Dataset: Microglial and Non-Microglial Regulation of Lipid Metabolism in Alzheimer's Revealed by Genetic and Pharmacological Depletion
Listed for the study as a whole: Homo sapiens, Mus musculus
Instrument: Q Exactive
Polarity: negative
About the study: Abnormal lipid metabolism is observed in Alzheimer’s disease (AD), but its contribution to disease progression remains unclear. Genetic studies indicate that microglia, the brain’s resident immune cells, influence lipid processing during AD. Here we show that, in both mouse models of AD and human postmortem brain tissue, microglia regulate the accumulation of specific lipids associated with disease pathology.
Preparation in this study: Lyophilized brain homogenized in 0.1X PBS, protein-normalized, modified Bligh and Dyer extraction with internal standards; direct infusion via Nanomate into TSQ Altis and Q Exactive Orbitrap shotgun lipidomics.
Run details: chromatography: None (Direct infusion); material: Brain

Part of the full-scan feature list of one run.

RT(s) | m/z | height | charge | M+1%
218 | 988.924 | 4.4e4 | - | -
218 | 654.556 | 4.1e4 | - | -
218 | 834.945 | 4.0e4 | - | -
218 | 898.484 | 4.0e4 | - | -
218 | 768.455 | 3.9e4 | - | -
218 | 820.639 | 3.6e4 | - | -
219 | 781.473 | 4.6e4 | - | -
219 | 845.542 | 4.3e4 | - | -
219 | 879.496 | 4.0e4 | - | -
219 | 506.322 | 3.9e4 | - | -
220 | 659.142 | 4.3e4 | - | -
220 | 874.649 | 3.8e4 | - | -
220 | 619.285 | 3.6e4 | - | -
221 | 805.471 | 4.7e4 | - | -
221 | 538.956 | 4.6e4 | - | -
221 | 851.492 | 3.8e4 | - | -
222 | 893.617 | 3.6e4 | - | -
222 | 770.566 | 3.2e4 | - | -
222 | 740.424 | 3.0e4 | - | -
222 | 816.546 | 4.0e4 | - | -
222 | 848.563 | 3.4e4 | - | -
223 | 898.505 | 4.0e4 | - | -
223 | 814.719 | 3.9e4 | - | -
223 | 793.544 | 4.7e4 | - | -
224 | 819.571 | 4.7e4 | - | -
224 | 795.593 | 3.4e4 | - | -
225 | 884.444 | 4.5e4 | - | -
225 | 912.457 | 3.8e4 | - | -
226 | 898.485 | 3.7e4 | - | -
227 | 838.536 | 3.8e4 | - | -
228 | 820.602 | 4.6e4 | - | -
228 | 585.124 | 4.7e4 | - | -
228 | 531.302 | 4.7e4 | - | -
228 | 786.944 | 4.6e4 | - | -
228 | 944.507 | 4.6e4 | - | -
228 | 921.845 | 4.5e4 | - | -
228 | 845.606 | 4.4e4 | - | -
228 | 510.455 | 4.3e4 | - | -
228 | 851.493 | 4.3e4 | - | -
228 | 583.428 | 4.0e4 | - | -
228 | 820.639 | 3.9e4 | - | -
228 | 755.941 | 3.8e4 | - | -
228 | 893.617 | 3.5e4 | - | -
229 | 953.835 | 4.7e4 | - | -
229 | 511.105 | 4.7e4 | - | -
229 | 560.400 | 4.5e4 | - | -
229 | 904.512 | 4.1e4 | - | -
229 | 659.517 | 4.4e4 | - | -
229 | 821.466 | 4.4e4 | - | -
229 | 510.377 | 4.4e4 | - | -
229 | 806.498 | 4.2e4 | - | -
230 | 654.556 | 4.3e4 | - | -
231 | 751.425 | 4.5e4 | - | -
231 | 645.127 | 3.7e4 | - | -
232 | 632.445 | 4.7e4 | - | -
232 | 772.580 | 4.4e4 | - | -
232 | 655.504 | 4.3e4 | - | -
232 | 846.478 | 3.6e4 | - | -
233 | 681.500 | 4.8e4 | - | -
233 | 845.606 | 4.7e4 | - | -
233 | 849.593 | 4.2e4 | - | -
233 | 838.536 | 3.9e4 | - | -
234 | 651.472 | 4.3e4 | - | -
234 | 833.515 | 4.2e4 | - | -
234 | 786.944 | 4.1e4 | - | -
234 | 946.577 | 3.9e4 | - | -
234 | 583.428 | 3.6e4 | - | -
234 | 809.562 | 3.4e4 | - | -
236 | 619.285 | 3.8e4 | - | -
237 | 754.512 | 4.6e4 | - | -
237 | 629.373 | 3.4e4 | - | -
238 | 504.954 | 3.6e4 | - | -
238 | 738.942 | 4.6e4 | - | -
238 | 834.944 | 3.8e4 | - | -
238 | 821.932 | 3.8e4 | - | -
